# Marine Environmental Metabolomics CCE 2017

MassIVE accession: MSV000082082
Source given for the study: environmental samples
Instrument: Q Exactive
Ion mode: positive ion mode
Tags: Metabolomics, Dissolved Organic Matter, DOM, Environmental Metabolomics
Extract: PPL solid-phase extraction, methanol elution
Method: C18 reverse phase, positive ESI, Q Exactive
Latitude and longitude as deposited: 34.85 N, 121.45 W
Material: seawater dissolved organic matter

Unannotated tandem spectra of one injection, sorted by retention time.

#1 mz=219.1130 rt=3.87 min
219.114 | 183
202.086 | 136
201.139 | 36
201.103 | 148
177.102 | 350
160.076 | 1000
159.092 | 604
132.081 | 58
132.044 | 21
130.065 | 20

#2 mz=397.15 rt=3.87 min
397.155 | 1000
379.146 | 824
365.134 | 420
361.130 | 642
333.135 | 725
319.121 | 422
315.123 | 662
301.108 | 376
287.128 | 446
273.113 | 419

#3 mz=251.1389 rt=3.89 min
251.141 | 548
234.112 | 78
233.092 | 77
219.114 | 94
206.118 | 75
191.120 | 116
180.102 | 1000
163.075 | 79
121.065 | 51
120.081 | 950

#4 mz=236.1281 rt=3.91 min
236.129 | 269
218.154 | 67
218.118 | 32
218.081 | 23
204.102 | 1000
190.000 | 38
189.078 | 17
176.107 | 113
147.068 | 46
105.069 | 28

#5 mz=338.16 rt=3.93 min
338.160 | 701
320.150 | 176
320.114 | 153
278.138 | 121
201.091 | 140
200.107 | 107
173.096 | 270
95.086 | 96
93.070 | 111
88.039 | 1000

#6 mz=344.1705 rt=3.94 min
312.181 | 71
309.133 | 70
178.071 | 1000
146.045 | 363
132.066 | 147
121.101 | 377
111.081 | 80
100.039 | 407
93.070 | 499
75.044 | 78

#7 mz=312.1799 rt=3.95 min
312.182 | 226
294.169 | 1000
248.164 | 397
238.107 | 457
221.154 | 438
189.127 | 308
178.086 | 243
147.117 | 477
119.086 | 277
109.101 | 312

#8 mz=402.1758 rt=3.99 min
385.150 | 382
367.139 | 1000
367.101 | 351
349.129 | 702
339.144 | 371
321.134 | 472
321.096 | 315
303.123 | 466
300.142 | 334
275.128 | 334

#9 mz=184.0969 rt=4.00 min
184.097 | 577
166.123 | 106
166.086 | 229
152.071 | 55
142.086 | 57
138.091 | 199
125.060 | 42
124.076 | 1000
110.060 | 107
96.081 | 29

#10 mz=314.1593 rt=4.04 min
314.159 | 428
296.149 | 328
268.154 | 427
250.144 | 1000
236.128 | 360
218.118 | 271
208.097 | 121
201.091 | 154
190.123 | 239
173.096 | 198

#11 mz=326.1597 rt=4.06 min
326.160 | 840
280.154 | 1000
262.144 | 251
207.138 | 156
202.123 | 335
175.112 | 180
166.086 | 196
140.071 | 155
95.086 | 173
80.050 | 262

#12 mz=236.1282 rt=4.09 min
236.128 | 191
218.153 | 19
218.116 | 18
218.081 | 63
204.102 | 1000
190.086 | 33
189.078 | 24
176.107 | 78
161.084 | 64
160.076 | 13

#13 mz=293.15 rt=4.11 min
293.150 | 1000
276.122 | 117
275.138 | 220
261.123 | 331
248.128 | 346
220.134 | 76
188.107 | 69
187.111 | 66
163.087 | 312
124.076 | 71

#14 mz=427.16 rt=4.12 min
409.157 | 1000
391.140 | 942
373.127 | 572
363.147 | 937
349.131 | 618
345.134 | 926
317.139 | 703
303.123 | 667
285.112 | 685
243.101 | 593

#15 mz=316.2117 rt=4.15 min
162.076 | 1000
157.134 | 89
145.050 | 61
137.133 | 443
130.050 | 252
116.071 | 260
95.086 | 397
86.097 | 128
84.045 | 137
81.070 | 940

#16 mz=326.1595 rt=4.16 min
326.160 | 1000
308.149 | 219
280.154 | 960
262.144 | 517
206.118 | 135
202.123 | 481
166.086 | 155
140.071 | 126
95.086 | 133
80.050 | 203

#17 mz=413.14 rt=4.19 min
413.143 | 973
395.131 | 1000
377.121 | 908
349.130 | 998
335.115 | 714
331.118 | 885
317.102 | 798
303.123 | 711
289.107 | 609
285.112 | 637

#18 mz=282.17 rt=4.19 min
282.170 | 1000
264.159 | 133
232.134 | 70
204.139 | 61
203.107 | 78
190.122 | 63
175.112 | 81
170.118 | 193
168.102 | 99
147.117 | 64

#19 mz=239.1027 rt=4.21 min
239.103 | 1000
221.118 | 42
221.093 | 101
207.113 | 179
207.078 | 117
193.100 | 44
180.089 | 36
179.119 | 39
179.083 | 88
161.071 | 216

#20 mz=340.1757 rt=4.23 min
340.176 | 703
294.170 | 1000
234.149 | 55
226.108 | 37
216.139 | 51
180.102 | 57
154.086 | 92
95.086 | 84
94.065 | 174
88.039 | 156

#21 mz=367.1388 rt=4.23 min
349.134 | 41
335.122 | 28
331.119 | 24
322.140 | 1000
303.123 | 37
285.112 | 24
278.150 | 84
215.107 | 23
188.082 | 251
162.103 | 82

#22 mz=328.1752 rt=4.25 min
328.175 | 163
162.076 | 1000
145.050 | 90
130.050 | 353
121.101 | 435
116.071 | 416
111.080 | 98
93.070 | 676
84.045 | 195
75.044 | 126

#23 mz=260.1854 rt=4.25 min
260.186 | 270
201.112 | 103
158.118 | 12
99.044 | 1000

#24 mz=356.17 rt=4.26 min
339.145 | 286
338.161 | 452
338.125 | 315
324.145 | 930
321.134 | 320
292.155 | 268
278.139 | 386
233.117 | 365
201.091 | 731
173.096 | 1000

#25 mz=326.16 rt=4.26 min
326.160 | 1000
308.149 | 144
280.154 | 703
262.143 | 168
248.128 | 194
203.107 | 208
202.123 | 219
175.112 | 220
161.096 | 141
95.086 | 207

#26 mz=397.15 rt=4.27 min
397.152 | 1000
379.141 | 956
361.130 | 872
351.148 | 519
333.134 | 746
319.119 | 574
315.123 | 736
301.107 | 574
287.128 | 618
273.113 | 544

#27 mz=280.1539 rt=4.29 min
280.155 | 1000
262.144 | 189
248.128 | 136
220.133 | 162
202.123 | 298
191.107 | 124
145.101 | 126
140.071 | 141
95.086 | 297
80.050 | 471

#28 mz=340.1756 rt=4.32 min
340.176 | 1000
322.165 | 103
294.169 | 331
280.155 | 560
262.144 | 98
208.119 | 167
140.071 | 111
95.086 | 106
88.039 | 213
80.050 | 144

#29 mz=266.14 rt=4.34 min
266.138 | 1000
220.133 | 348
193.122 | 409
175.112 | 121
174.128 | 128
152.071 | 117
147.117 | 81
133.101 | 363
119.086 | 74
95.086 | 193

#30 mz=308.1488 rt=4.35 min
308.149 | 1000
276.122 | 185
248.128 | 240
230.118 | 233
221.117 | 171
202.123 | 118
189.091 | 173
161.096 | 586
133.065 | 200
88.039 | 264

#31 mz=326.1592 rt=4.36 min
326.160 | 1000
280.154 | 521
266.139 | 140
248.128 | 218
203.107 | 274
202.123 | 176
193.122 | 182
175.112 | 266
161.096 | 174
95.086 | 354

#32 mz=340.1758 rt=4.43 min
340.176 | 1000
322.165 | 120
294.169 | 307
280.154 | 714
262.144 | 316
230.118 | 115
202.123 | 424
166.086 | 167
95.086 | 171
88.039 | 197

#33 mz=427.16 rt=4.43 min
427.155 | 924
409.152 | 848
391.139 | 1000
363.147 | 846
349.130 | 752
345.133 | 902
331.118 | 938
303.123 | 762
299.127 | 670
215.107 | 677

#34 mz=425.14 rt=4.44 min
425.145 | 1000
407.129 | 922
389.117 | 556
379.139 | 512
361.127 | 764
347.116 | 479
343.153 | 503
343.120 | 597
315.123 | 635
301.107 | 462

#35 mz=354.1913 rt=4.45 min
354.192 | 1000
336.181 | 70
336.145 | 62
322.165 | 88
294.170 | 898
234.149 | 76
216.138 | 67
195.126 | 52
102.055 | 274
94.065 | 57

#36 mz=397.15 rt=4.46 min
397.151 | 1000
379.139 | 752
365.130 | 437
361.129 | 734
333.134 | 708
319.119 | 502
315.122 | 655
301.107 | 499
287.128 | 554
273.112 | 476

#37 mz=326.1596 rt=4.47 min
326.160 | 1000
280.154 | 512
266.138 | 156
248.128 | 228
203.107 | 253
202.123 | 179
193.122 | 165
175.112 | 274
161.096 | 177
95.086 | 336

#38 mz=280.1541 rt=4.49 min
280.151 | 1000
262.142 | 182
220.134 | 153
205.123 | 174
202.123 | 244
166.087 | 195
145.101 | 175
140.071 | 259
95.086 | 306
80.050 | 677

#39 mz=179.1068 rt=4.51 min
179.107 | 1000
161.096 | 284
138.092 | 118
137.096 | 68
133.101 | 556
119.086 | 130
107.086 | 233
105.070 | 186
93.070 | 114
91.054 | 96

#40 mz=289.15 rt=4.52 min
289.154 | 765
271.106 | 43
257.128 | 315
243.135 | 33
215.105 | 35
183.117 | 34
175.087 | 1000
119.086 | 32
107.086 | 28
93.070 | 40

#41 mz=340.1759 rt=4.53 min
340.176 | 1000
280.154 | 945
262.144 | 157
205.122 | 104
202.123 | 158
166.086 | 168
140.071 | 189
95.086 | 155
88.039 | 258
80.050 | 284

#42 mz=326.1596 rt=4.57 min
326.159 | 1000
294.133 | 148
280.154 | 492
266.138 | 149
248.128 | 289
203.107 | 224
202.123 | 195
175.112 | 221
161.096 | 153
95.086 | 283

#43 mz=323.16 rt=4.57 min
323.157 | 167
306.133 | 85
305.142 | 73
291.134 | 85
246.112 | 65
180.102 | 575
144.066 | 65
121.065 | 82
120.081 | 1000
84.045 | 182

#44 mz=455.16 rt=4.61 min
447.348 | 509
437.141 | 595
419.128 | 611
391.137 | 686
373.124 | 477
359.111 | 602
358.238 | 1000
331.117 | 518
313.106 | 544
285.113 | 432

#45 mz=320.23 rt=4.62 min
302.213 | 72
302.176 | 54
302.140 | 113
302.105 | 62
274.146 | 62
260.201 | 85
260.091 | 58
162.092 | 1000
142.123 | 971
105.033 | 164

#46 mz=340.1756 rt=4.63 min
340.176 | 1000
280.154 | 573
262.143 | 120
248.128 | 127
230.118 | 114
203.107 | 117
202.123 | 209
161.096 | 115
95.086 | 302
88.039 | 597

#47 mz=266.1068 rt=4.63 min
266.107 | 608
248.096 | 171
231.070 | 76
205.054 | 17
200.093 | 11
194.050 | 29
182.050 | 1000
165.023 | 24
134.046 | 31

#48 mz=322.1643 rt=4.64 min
322.165 | 1000
290.139 | 157
262.144 | 253
230.118 | 201
202.123 | 121
189.091 | 146
161.096 | 362
157.101 | 173
133.065 | 156
102.055 | 299

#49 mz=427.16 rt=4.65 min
409.152 | 855
391.136 | 1000
363.146 | 814
349.130 | 876
345.134 | 853
331.118 | 909
303.123 | 742
299.128 | 626
285.112 | 779
257.118 | 637

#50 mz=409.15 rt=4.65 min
409.151 | 1000
391.143 | 522
377.129 | 310
373.128 | 298
363.144 | 381
345.135 | 414
331.121 | 290
327.122 | 269
299.128 | 308
285.113 | 299

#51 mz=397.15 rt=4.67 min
397.147 | 1000
379.137 | 822
361.129 | 575
333.135 | 812
319.120 | 516
315.123 | 605
287.128 | 543
273.113 | 686
196.097 | 639
164.071 | 1000

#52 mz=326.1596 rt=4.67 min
326.160 | 1000
308.186 | 258
308.150 | 199
294.134 | 229
280.154 | 472
248.129 | 259
203.107 | 238
175.112 | 274
95.086 | 267
88.039 | 296

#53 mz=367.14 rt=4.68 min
367.140 | 1000
349.130 | 640
335.121 | 371
331.154 | 387
331.117 | 439
321.134 | 425
303.124 | 605
289.108 | 372
243.101 | 392
215.107 | 383

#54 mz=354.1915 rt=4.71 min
354.192 | 1000
294.170 | 704
248.165 | 42
216.139 | 78
166.086 | 39
155.107 | 57
140.071 | 56
102.055 | 289
95.086 | 209
94.065 | 60

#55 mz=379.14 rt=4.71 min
379.140 | 1000
361.170 | 278
361.131 | 416
347.160 | 265
343.119 | 204
333.134 | 323
315.159 | 225
315.123 | 285
287.128 | 215
227.107 | 220

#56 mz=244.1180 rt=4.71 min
244.117 | 21
212.092 | 1000
184.097 | 520
156.102 | 74
152.071 | 52
141.091 | 13
124.076 | 114
81.070 | 12

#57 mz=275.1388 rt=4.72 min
275.139 | 447
257.129 | 1000
242.105 | 427
240.102 | 28
239.118 | 43
229.134 | 75
229.098 | 318
228.089 | 283
212.107 | 107
200.094 | 27

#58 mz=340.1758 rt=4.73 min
340.176 | 1000
280.154 | 667
262.144 | 187
248.128 | 120
230.118 | 105
220.133 | 105
202.123 | 272
95.086 | 218
88.039 | 426
80.050 | 119

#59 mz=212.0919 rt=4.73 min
212.092 | 524
194.117 | 49
184.097 | 1000
180.066 | 120
162.055 | 63
156.102 | 221
152.071 | 123
124.076 | 416
109.065 | 36
81.070 | 68

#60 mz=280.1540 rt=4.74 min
280.154 | 1000
248.128 | 205
220.133 | 168
202.123 | 373
191.107 | 364
145.101 | 182
126.055 | 257
119.086 | 224
95.086 | 715
80.050 | 500
